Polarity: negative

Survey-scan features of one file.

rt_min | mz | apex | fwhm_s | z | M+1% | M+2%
0.04 | 178.978 | 1.0e1 | 3 | - | - | -
0.06 | 401.812 | 4.1e0 | 4 | - | - | -
0.06 | 171.865 | 2.0e0 | 5 | - | - | -
0.07 | 103.918 | 1.6e1 | 12 | - | - | -
0.07 | 132.872 | 4.1e0 | 4 | - | - | -
0.08 | 128.928 | 6.1e0 | 4 | - | - | -
0.08 | 342.798 | 3.0e0 | 2 | - | - | -
0.08 | 146.939 | 1.8e1 | 10 | - | - | -
0.09 | 150.914 | 6.1e0 | 6 | - | - | -
0.10 | 101.941 | 5.1e0 | 4 | - | - | -
0.12 | 174.876 | 9.1e0 | 4 | - | - | -
0.13 | 152.913 | 2.0e0 | 5 | - | - | -
0.14 | 159.890 | 6.4e0 | 5 | - | - | -
0.14 | 164.898 | 6.1e0 | 6 | - | - | -
0.14 | 542.706 | 3.0e0 | 4 | - | - | -
0.14 | 186.877 | 3.0e0 | 7 | - | - | -
0.16 | 190.929 | 1.8e1 | 6 | - | - | -
0.17 | 440.800 | 3.0e0 | 3 | - | - | -
0.19 | 156.898 | 4.1e0 | 3 | - | - | -
0.20 | 351.806 | 4.1e0 | 5 | - | - | -
0.22 | 533.727 | 3.0e0 | 4 | - | - | -
0.23 | 529.689 | 2.0e0 | 6 | - | - | -
0.24 | 190.930 | 1.9e1 | 11 | - | - | -
0.24 | 162.890 | 8.1e0 | 5 | - | - | -
0.25 | 117.934 | 7.7e0 | 4 | - | - | -
0.25 | 500.760 | 4.1e0 | 5 | - | - | -
0.26 | 118.990 | 8.1e0 | 4 | - | - | -
0.27 | 129.893 | 4.1e0 | 4 | - | - | -
0.27 | 197.893 | 3.0e0 | 4 | - | - | -
0.27 | 475.801 | 2.0e0 | 5 | - | - | -
0.28 | 419.791 | 2.0e0 | 3 | - | - | -
0.28 | 318.868 | 2.0e0 | 3 | - | - | -
0.29 | 102.951 | 3.0e1 | 10 | - | - | -
0.29 | 118.935 | 3.0e0 | 5 | - | - | -
0.30 | 379.780 | 5.4e0 | 4 | - | - | -
0.30 | 136.912 | 4.1e0 | 5 | - | - | -
0.30 | 146.900 | 3.0e0 | 5 | - | - | -
0.30 | 103.920 | 1.0e1 | 6 | - | - | -
0.31 | 232.049 | 2.0e0 | 3 | - | - | -
0.34 | 147.894 | 4.1e0 | 5 | - | - | -
0.36 | 397.802 | 2.0e0 | 7 | - | - | -
0.36 | 173.872 | 1.6e1 | 13 | - | - | -
0.36 | 162.894 | 1.0e1 | 3 | - | - | -
0.37 | 134.868 | 5.1e0 | 2 | - | - | -
0.38 | 105.934 | 5.1e0 | 3 | - | - | -
0.39 | 180.983 | 3.0e0 | 2 | - | - | -
0.40 | 206.977 | 2.2e1 | 7 | - | - | -
0.40 | 178.976 | 1.1e1 | 4 | - | - | -
0.40 | 103.922 | 9.1e0 | 4 | - | - | -
0.40 | 118.994 | 9.1e0 | 7 | - | - | -
0.41 | 102.948 | 2.9e1 | 5 | - | - | -
0.41 | 206.917 | 4.1e0 | 3 | - | - | -
0.41 | 112.984 | 2.0e0 | 4 | - | - | -
0.41 | 147.949 | 2.0e0 | 4 | - | - | -
0.44 | 117.939 | 3.0e0 | 5 | - | - | -
0.45 | 183.016 | 1.8e1 | 5 | - | - | -
0.45 | 103.925 | 1.0e1 | 5 | - | - | -
0.45 | 159.896 | 6.1e0 | 5 | - | - | -
0.45 | 350.825 | 5.1e0 | 2 | - | - | -
0.46 | 190.881 | 5.1e0 | 5 | - | - | -
0.46 | 178.857 | 3.0e0 | 4 | - | - | -
0.49 | 178.977 | 1.2e1 | 7 | - | - | -
0.49 | 352.852 | 9.1e0 | 4 | - | - | -
0.50 | 138.008 | 3.0e0 | 5 | - | - | -
0.51 | 654.630 | 2.0e0 | 5 | - | - | -
0.52 | 134.985 | 1.1e1 | 6 | - | - | -
0.52 | 117.926 | 4.1e0 | 5 | - | - | -
0.54 | 146.941 | 2.3e1 | 7 | - | - | -
0.55 | 116.932 | 2.1e1 | 4 | - | - | -
0.56 | 156.897 | 7.1e0 | 3 | - | - | -
0.56 | 132.866 | 4.1e0 | 4 | - | - | -
0.57 | 116.927 | 2.6e1 | 12 | - | - | -
0.57 | 100.932 | 6.0e0 | 4 | - | - | -
0.61 | 102.950 | 2.6e1 | 16 | - | - | -
0.61 | 190.931 | 1.8e1 | 6 | - | - | -
0.61 | 217.856 | 8.4e0 | 7 | - | - | -
0.61 | 142.888 | 4.1e0 | 3 | - | - | -
0.62 | 420.790 | 3.0e0 | 3 | - | - | -
0.62 | 130.889 | 3.0e0 | 5 | - | - | -
0.63 | 134.867 | 4.1e0 | 3 | - | - | -
0.63 | 173.868 | 1.4e1 | 6 | - | - | -
0.63 | 103.922 | 1.1e1 | 6 | - | - | -
0.63 | 352.859 | 7.3e0 | 7 | - | - | -
0.64 | 190.926 | 1.6e1 | 3 | - | - | -
0.64 | 218.862 | 1.0e1 | 4 | - | - | -
0.64 | 174.874 | 8.1e0 | 4 | - | - | -
0.64 | 100.957 | 5.1e0 | 4 | - | - | -
0.66 | 101.944 | 5.1e0 | 3 | - | - | -
0.66 | 250.840 | 3.0e0 | 2 | - | - | -
0.67 | 206.973 | 3.2e1 | 3 | - | - | -
0.67 | 118.992 | 1.3e1 | 4 | - | - | -
0.67 | 103.919 | 1.3e1 | 4 | - | - | -
0.71 | 1070.817 | 3.9e1 | 3 | - | - | -
0.71 | 803.819 | 1.1e1 | 3 | - | - | -
0.72 | 973.831 | 3.6e1 | 3 | - | - | -
0.72 | 1415.769 | 2.7e1 | 3 | 1 | 111 | -
0.72 | 735.853 | 2.4e1 | 2 | - | - | -
0.72 | 216.968 | 2.3e1 | 4 | - | - | -
0.72 | 1078.818 | 1.5e1 | 3 | - | - | -
0.73 | 541.897 | 4.1e1 | 3 | - | - | -
0.73 | 102.989 | 3.3e1 | 4 | - | - | -
0.73 | 1303.788 | 3.1e1 | 2 | - | - | -
0.73 | 748.855 | 3.1e1 | 5 | - | - | -
0.73 | 764.821 | 2.4e1 | 3 | - | - | -
0.73 | 590.890 | 2.2e1 | 3 | - | - | -
0.73 | 1107.750 | 1.6e1 | 3 | - | - | -
0.73 | 175.966 | 1.2e1 | 4 | - | - | -
0.74 | 519.881 | 3.7e1 | 4 | - | - | -
0.74 | 131.981 | 9.9e0 | 3 | - | - | -
0.86 | 839.892 | 2.2e1 | 4 | - | - | -
0.88 | 330.876 | 3.8e1 | 4 | - | - | -
0.88 | 466.803 | 2.6e1 | 4 | - | - | -
0.88 | 153.997 | 2.6e1 | 4 | - | - | -
0.88 | 214.888 | 1.1e1 | 2 | - | - | -
0.90 | 149.913 | 9.1e0 | 3 | - | - | -
0.91 | 360.720 | 3.8e1 | 7 | - | - | -
0.91 | 215.067 | 3.4e1 | 3 | - | - | -
0.94 | 559.949 | 2.6e1 | 3 | - | - | -
0.95 | 161.044 | 3.6e1 | 2 | - | - | -
0.96 | 129.021 | 3.9e1 | 5 | - | - | -
0.96 | 1052.007 | 3.8e1 | 3 | - | - | -
0.96 | 798.036 | 3.6e1 | 3 | - | - | -
0.96 | 429.995 | 2.3e1 | 5 | - | - | -
0.98 | 107.992 | 2.1e1 | 3 | - | - | -
1.00 | 368.815 | 4.1e1 | 5 | - | - | -
1.00 | 612.948 | 3.6e1 | 4 | - | - | -
1.00 | 663.956 | 1.7e1 | 3 | - | - | -
1.00 | 536.033 | 1.4e1 | 4 | - | - | -
1.01 | 612.961 | 3.7e1 | 5 | - | - | -
1.01 | 186.860 | 2.2e1 | 4 | - | - | -
1.01 | 345.819 | 1.3e1 | 3 | - | - | -
1.01 | 843.817 | 3.7e1 | 4 | - | - | -
1.01 | 738.921 | 3.1e1 | 5 | - | - | -
1.01 | 383.772 | 2.8e1 | 3 | - | - | -
1.02 | 504.749 | 2.6e1 | 6 | - | - | -
1.02 | 384.773 | 2.3e1 | 4 | - | - | -
1.02 | 330.848 | 1.2e1 | 5 | - | - | -
1.02 | 184.885 | 6.9e0 | 5 | - | - | -
1.03 | 248.850 | 2.7e1 | 2 | - | - | -
1.03 | 482.748 | 1.1e1 | 4 | - | - | -
1.04 | 549.047 | 2.3e1 | 6 | - | - | -
1.05 | 421.719 | 1.6e1 | 4 | - | - | -
1.06 | 116.927 | 2.7e1 | 9 | - | - | -
1.06 | 629.907 | 5.1e0 | 4 | - | - | -
1.07 | 286.802 | 3.3e1 | 9 | - | - | -
1.07 | 230.845 | 1.7e1 | 3 | - | - | -
1.07 | 421.730 | 1.5e1 | 7 | - | - | -
1.07 | 267.900 | 7.1e0 | 8 | - | - | -
1.07 | 142.997 | 2.5e1 | 4 | - | - | -
1.07 | 129.020 | 1.2e1 | 10 | - | - | -
1.08 | 137.010 | 3.6e1 | 17 | - | - | -
1.08 | 248.854 | 3.0e1 | 5 | - | - | -
1.08 | 618.935 | 1.4e1 | 4 | - | - | -
1.10 | 134.870 | 1.5e1 | 5 | - | - | -
1.10 | 259.022 | 1.3e1 | 4 | - | - | -
1.10 | 168.893 | 1.3e1 | 4 | - | - | -
1.10 | 103.923 | 1.2e1 | 6 | - | - | -
1.10 | 607.080 | 9.1e0 | 4 | - | - | -
1.11 | 134.865 | 1.1e1 | 5 | - | - | -
1.12 | 261.076 | 1.7e1 | 5 | - | - | -
1.13 | 152.894 | 2.3e1 | 5 | - | - | -
1.14 | 323.886 | 1.2e1 | 5 | - | - | -
1.15 | 152.900 | 3.6e1 | 10 | - | - | -
1.15 | 439.053 | 3.2e1 | 5 | - | - | -
1.15 | 179.881 | 8.1e0 | 4 | - | - | -
1.16 | 611.139 | 2.4e1 | 4 | - | - | -
1.16 | 602.987 | 2.3e1 | 4 | - | - | -
1.16 | 479.954 | 1.7e1 | 5 | - | - | -
1.16 | 573.967 | 1.4e1 | 6 | - | - | -
1.16 | 266.935 | 5.6e0 | 6 | - | - | -
1.17 | 323.029 | 2.1e1 | 3 | - | - | -
1.18 | 137.010 | 3.6e1 | 17 | - | - | -
1.18 | 611.146 | 2.4e1 | 6 | - | - | -
1.18 | 179.047 | 2.4e1 | 3 | - | - | -
1.18 | 338.068 | 2.3e1 | 5 | - | - | -
1.18 | 361.997 | 1.7e1 | 6 | - | - | -
1.18 | 145.009 | 6.9e0 | 6 | - | - | -
1.19 | 307.082 | 3.7e1 | 7 | - | - | -
1.19 | 173.010 | 5.4e0 | 5 | - | - | -
1.20 | 457.964 | 2.5e1 | 9 | - | - | -
1.20 | 354.072 | 1.5e1 | 3 | - | - | -
1.20 | 112.989 | 9.8e0 | 4 | - | - | -
1.20 | 167.886 | 9.1e0 | 8 | - | - | -
1.20 | 194.920 | 4.3e0 | 4 | - | - | -
1.21 | 606.071 | 1.1e1 | 6 | - | - | -
1.22 | 134.867 | 9.1e0 | 5 | - | - | -
1.23 | 210.085 | 1.8e1 | 3 | - | - | -
1.23 | 705.031 | 7.1e0 | 4 | - | - | -
1.23 | 127.048 | 5.1e0 | 4 | - | - | -
1.23 | 604.049 | 1.2e1 | 6 | - | - | -
1.23 | 496.938 | 4.5e0 | 4 | - | - | -
1.25 | 145.061 | 1.2e1 | 4 | - | - | -
1.25 | 112.985 | 7.1e0 | 5 | - | - | -
1.25 | 328.058 | 7.1e0 | 4 | - | - | -
1.25 | 146.045 | 6.1e0 | 3 | - | - | -
1.26 | 159.892 | 5.2e0 | 3 | - | - | -
1.29 | 341.111 | 3.1e1 | 4 | - | - | -
1.29 | 116.926 | 2.1e1 | 16 | - | - | -
1.29 | 117.930 | 6.1e0 | 6 | - | - | -
1.30 | 247.845 | 2.4e1 | 3 | - | - | -
1.30 | 183.012 | 1.5e1 | 7 | - | - | -
1.30 | 101.025 | 7.1e0 | 4 | - | - | -
1.31 | 112.990 | 9.1e0 | 5 | - | - | -
1.31 | 511.884 | 6.1e0 | 4 | - | - | -
1.32 | 479.946 | 1.2e1 | 5 | - | - | -
1.32 | 573.964 | 1.0e1 | 3 | - | - | -
1.33 | 537.002 | 1.1e1 | 5 | - | - | -
1.34 | 566.051 | 2.5e1 | 4 | - | - | -
1.34 | 354.056 | 1.0e1 | 3 | - | - | -
1.34 | 603.015 | 1.0e1 | 4 | - | - | -
1.34 | 167.024 | 8.1e0 | 5 | - | - | -
1.34 | 131.080 | 6.1e0 | 5 | - | - | -
1.37 | 330.037 | 2.1e1 | 6 | - | - | -
1.37 | 145.925 | 4.1e0 | 4 | - | - | -
1.39 | 338.072 | 3.7e1 | 5 | - | - | -
1.39 | 534.948 | 1.9e1 | 4 | - | - | -
1.40 | 611.145 | 4.0e1 | 4 | - | - | -
1.40 | 459.960 | 1.5e1 | 5 | - | - | -
1.41 | 440.034 | 2.0e1 | 7 | - | - | -
1.41 | 664.070 | 1.8e1 | 2 | - | - | -
1.41 | 127.051 | 9.1e0 | 8 | - | - | -
1.42 | 571.962 | 1.8e1 | 7 | - | - | -
1.43 | 315.000 | 3.9e1 | 9 | - | - | -
1.43 | 346.035 | 3.2e1 | 4 | - | - | -
1.43 | 456.960 | 3.2e1 | 5 | - | - | -
1.43 | 230.957 | 3.1e1 | 3 | - | - | -
1.43 | 912.048 | 6.2e0 | 5 | - | - | -
1.44 | 242.083 | 1.3e1 | 4 | - | - | -
1.44 | 103.918 | 6.1e0 | 5 | - | - | -
1.45 | 339.072 | 1.3e1 | 5 | - | - | -
1.45 | 619.997 | 1.3e1 | 5 | - | - | -
1.45 | 197.056 | 1.1e1 | 4 | - | - | -
1.45 | 290.064 | 7.1e0 | 4 | - | - | -
1.45 | 457.960 | 3.9e1 | 8 | - | - | -
1.45 | 177.037 | 2.5e1 | 5 | - | - | -
1.45 | 765.050 | 2.0e1 | 5 | - | - | -
1.45 | 665.082 | 1.8e1 | 5 | - | - | -
1.45 | 146.049 | 1.3e1 | 5 | - | - | -
1.45 | 263.029 | 1.0e1 | 3 | - | - | -
1.45 | 431.958 | 8.1e0 | 8 | - | - | -
1.46 | 273.096 | 3.7e1 | 6 | - | - | -
1.46 | 328.057 | 2.8e1 | 7 | - | - | -
1.46 | 690.062 | 1.4e1 | 5 | - | - | -
1.46 | 309.076 | 1.4e1 | 6 | - | - | -
1.46 | 396.954 | 5.3e0 | 5 | - | - | -
1.47 | 230.952 | 3.2e1 | 5 | - | - | -
1.47 | 819.001 | 1.7e1 | 4 | - | - | -
1.47 | 719.995 | 1.6e1 | 4 | - | - | -
1.47 | 274.101 | 1.4e1 | 4 | - | - | -
1.47 | 166.098 | 1.0e1 | 2 | - | - | -
1.47 | 185.055 | 9.3e0 | 4 | - | - | -
1.48 | 330.037 | 3.8e1 | 8 | - | - | -
1.48 | 354.997 | 2.6e1 | 3 | - | - | -
1.48 | 456.952 | 2.6e1 | 6 | - | - | -
1.48 | 803.008 | 2.4e1 | 7 | - | - | -
1.48 | 325.993 | 1.7e1 | 3 | - | - | -
1.48 | 232.952 | 1.6e1 | 6 | - | - | -
1.48 | 234.950 | 5.1e0 | 4 | - | - | -
1.49 | 356.995 | 2.5e1 | 7 | - | - | -
1.49 | 766.036 | 1.1e1 | 6 | - | - | -
1.50 | 612.144 | 1.4e1 | 8 | - | - | -
1.50 | 913.038 | 1.2e1 | 3 | - | - | -
1.50 | 1103.113 | 1.0e1 | 5 | - | - | -
1.51 | 662.095 | 2.3e1 | 4 | - | - | -
1.51 | 743.123 | 1.5e1 | 5 | - | - | -
1.51 | 1103.148 | 8.1e0 | 4 | - | - | -
1.51 | 762.028 | 7.1e0 | 5 | - | - | -
1.52 | 551.006 | 3.0e1 | 5 | - | - | -
1.52 | 894.015 | 1.8e1 | 3 | - | - | -
1.52 | 797.032 | 1.6e1 | 6 | - | - | -
1.52 | 785.018 | 6.1e0 | 3 | - | - | -
1.53 | 796.043 | 3.4e1 | 4 | - | - | -
1.53 | 116.930 | 2.3e1 | 4 | - | - | -
1.53 | 1180.177 | 1.7e1 | 4 | - | - | -
1.53 | 102.951 | 1.2e1 | 6 | - | - | -
1.53 | 129.022 | 1.1e1 | 6 | - | - | -
1.53 | 162.887 | 1.1e1 | 6 | - | - | -
1.53 | 799.015 | 1.0e1 | 5 | - | - | -
1.55 | 493.959 | 9.5e0 | 3 | - | - | -
1.56 | 703.970 | 1.8e1 | 4 | - | - | -
1.57 | 683.974 | 1.1e1 | 4 | - | - | -
1.57 | 155.957 | 9.2e0 | 7 | - | - | -
1.58 | 571.967 | 4.1e1 | 12 | - | - | -
1.58 | 535.953 | 2.6e1 | 5 | - | - | -
1.58 | 593.963 | 1.4e1 | 5 | - | - | -
1.59 | 565.044 | 3.7e1 | 5 | - | - | -
1.59 | 1180.199 | 2.1e1 | 4 | - | - | -
1.59 | 251.908 | 1.5e1 | 7 | - | - | -
1.59 | 103.921 | 1.1e1 | 4 | - | - | -
1.59 | 437.690 | 1.0e1 | 5 | - | - | -
1.60 | 601.011 | 1.9e1 | 3 | - | - | -
1.60 | 438.540 | 1.1e1 | 4 | - | - | -
1.61 | 178.019 | 1.9e1 | 8 | - | - | -
1.61 | 491.957 | 1.7e1 | 3 | - | - | -
1.61 | 1026.981 | 1.5e1 | 5 | - | - | -
1.61 | 584.939 | 1.0e1 | 5 | - | - | -
1.61 | 437.258 | 8.1e0 | 4 | - | - | -
1.62 | 927.989 | 4.0e1 | 7 | - | - | -
1.62 | 506.957 | 3.9e1 | 3 | 1 | 25 | -
1.62 | 515.995 | 3.2e1 | 4 | - | - | -
1.62 | 421.017 | 3.2e1 | 3 | - | - | -
1.62 | 290.979 | 2.2e1 | 4 | - | - | -
1.62 | 1118.034 | 2.1e1 | 5 | - | - | -
1.62 | 1366.057 | 2.0e1 | 6 | - | - | -
1.62 | 116.927 | 1.8e1 | 7 | - | - | -
1.62 | 876.089 | 1.3e1 | 6 | - | - | -
1.62 | 551.954 | 1.2e1 | 5 | - | - | -
1.62 | 536.965 | 3.5e1 | 3 | - | - | -
1.62 | 618.918 | 2.5e1 | 9 | - | - | -
1.62 | 587.922 | 2.4e1 | 5 | - | - | -
1.62 | 1023.969 | 2.0e1 | 5 | - | - | -
1.62 | 437.370 | 1.8e1 | 7 | - | - | -
1.62 | 435.321 | 1.2e1 | 4 | - | - | -
1.62 | 168.891 | 8.1e0 | 6 | - | - | -
1.63 | 1364.035 | 2.9e1 | 4 | - | - | -
1.63 | 603.033 | 2.2e1 | 5 | - | - | -
1.63 | 588.919 | 1.9e1 | 4 | - | - | -
1.63 | 963.970 | 1.8e1 | 3 | - | - | -
1.63 | 409.003 | 1.7e1 | 8 | - | - | -
1.63 | 1048.200 | 1.6e1 | 6 | - | - | -
1.64 | 898.063 | 1.9e1 | 5 | - | - | -
1.64 | 436.543 | 1.7e1 | 6 | - | - | -
1.64 | 683.990 | 1.5e1 | 3 | - | - | -
1.64 | 162.892 | 7.1e0 | 4 | - | - | -
1.65 | 152.897 | 2.3e1 | 13 | - | - | -
1.65 | 437.545 | 1.7e1 | 6 | - | - | -
1.65 | 563.922 | 1.5e1 | 4 | - | - | -
1.65 | 497.970 | 6.1e0 | 4 | - | - | -
1.66 | 555.997 | 1.3e1 | 4 | - | - | -
1.66 | 183.015 | 1.2e1 | 5 | - | - | -
1.66 | 1372.076 | 6.1e0 | 5 | - | - | -
1.66 | 509.965 | 4.1e0 | 5 | - | - | -
1.67 | 344.910 | 1.3e1 | 7 | - | - | -
1.67 | 576.021 | 1.3e1 | 4 | - | - | -
1.67 | 210.901 | 1.2e1 | 2 | - | - | -
1.67 | 590.000 | 4.2e1 | 4 | - | - | -
1.67 | 607.972 | 2.1e1 | 3 | - | - | -
1.68 | 524.937 | 8.1e0 | 4 | - | - | -
1.69 | 266.889 | 1.7e1 | 3 | - | - | -
1.70 | 160.901 | 7.1e0 | 4 | - | - | -
1.71 | 115.003 | 1.9e1 | 6 | - | - | -
1.71 | 620.024 | 1.2e1 | 4 | - | - | -
1.71 | 375.942 | 1.0e1 | 4 | - | - | -
1.71 | 239.926 | 6.1e0 | 5 | - | - | -
1.73 | 128.033 | 4.2e1 | 5 | - | - | -
1.76 | 452.035 | 1.8e1 | 5 | - | - | -
1.77 | 1075.341 | 1.4e1 | 4 | - | - | -
1.77 | 191.024 | 6.1e0 | 5 | - | - | -
1.77 | 173.007 | 3.0e0 | 4 | - | - | -
1.78 | 631.169 | 3.7e1 | 3 | - | - | -
1.78 | 649.100 | 8.5e0 | 5 | - | - | -
1.78 | 128.036 | 3.5e1 | 6 | - | - | -
1.78 | 170.049 | 7.1e0 | 4 | - | - | -
1.78 | 162.978 | 3.0e0 | 3 | - | - | -
1.79 | 565.045 | 1.9e1 | 6 | - | - | -
1.80 | 102.054 | 1.3e1 | 4 | - | - | -
1.80 | 1046.304 | 1.2e1 | 4 | - | - | -
1.80 | 161.888 | 5.5e0 | 4 | - | - | -
1.81 | 152.893 | 1.0e1 | 4 | - | - | -
1.81 | 459.009 | 5.1e0 | 4 | - | - | -
1.82 | 100.077 | 5.1e0 | 3 | - | - | -
1.83 | 312.109 | 2.5e1 | 4 | - | - | -
1.84 | 132.875 | 4.1e0 | 6 | - | - | -
1.84 | 120.997 | 1.4e1 | 5 | - | - | -
1.84 | 647.153 | 6.1e0 | 3 | - | - | -
1.85 | 629.187 | 8.7e0 | 3 | - | - | -
1.87 | 146.939 | 9.1e0 | 5 | - | - | -
1.87 | 254.071 | 8.0e0 | 4 | - | - | -
1.88 | 309.119 | 1.7e1 | 7 | - | - | -
1.88 | 272.089 | 1.4e1 | 5 | - | - | -
1.88 | 863.176 | 1.1e1 | 3 | - | - | -
1.88 | 100.931 | 4.1e0 | 6 | - | - | -
1.89 | 650.093 | 3.0e1 | 5 | 1 | 43 | -
1.89 | 259.008 | 1.5e1 | 3 | - | - | -
1.89 | 359.999 | 1.4e1 | 3 | - | - | -
1.89 | 733.085 | 7.1e0 | 3 | - | - | -
1.89 | 113.022 | 6.8e0 | 3 | - | - | -
1.89 | 180.069 | 4.1e1 | 4 | - | - | -
1.89 | 631.176 | 3.9e1 | 4 | - | - | -
1.89 | 635.098 | 3.5e1 | 5 | - | - | -
1.89 | 116.928 | 2.8e1 | 27 | - | - | -
1.89 | 762.018 | 2.5e1 | 4 | - | - | -
1.89 | 1062.184 | 2.0e1 | 4 | - | - | -
1.89 | 615.134 | 2.0e1 | 2 | - | - | -
1.89 | 267.902 | 1.2e1 | 5 | - | - | -
1.89 | 703.020 | 1.1e1 | 4 | - | - | -
1.90 | 318.078 | 1.8e1 | 4 | - | - | -
1.90 | 113.025 | 6.1e0 | 6 | - | - | -
1.90 | 670.074 | 5.9e0 | 6 | - | - | -
1.90 | 671.098 | 5.1e0 | 5 | - | - | -
1.91 | 172.955 | 2.5e1 | 5 | - | - | -
1.91 | 152.897 | 1.1e1 | 3 | - | - | -
1.91 | 541.043 | 8.9e0 | 3 | - | - | -
1.92 | 117.932 | 9.1e0 | 8 | - | - | -
1.93 | 779.190 | 3.9e1 | 5 | - | - | -
1.94 | 103.924 | 7.1e0 | 4 | - | - | -
1.95 | 178.049 | 3.4e1 | 5 | - | - | -
1.96 | 340.102 | 2.3e1 | 4 | - | - | -
1.97 | 598.087 | 2.7e1 | 4 | - | - | -
1.97 | 1079.318 | 1.2e1 | 4 | - | - | -
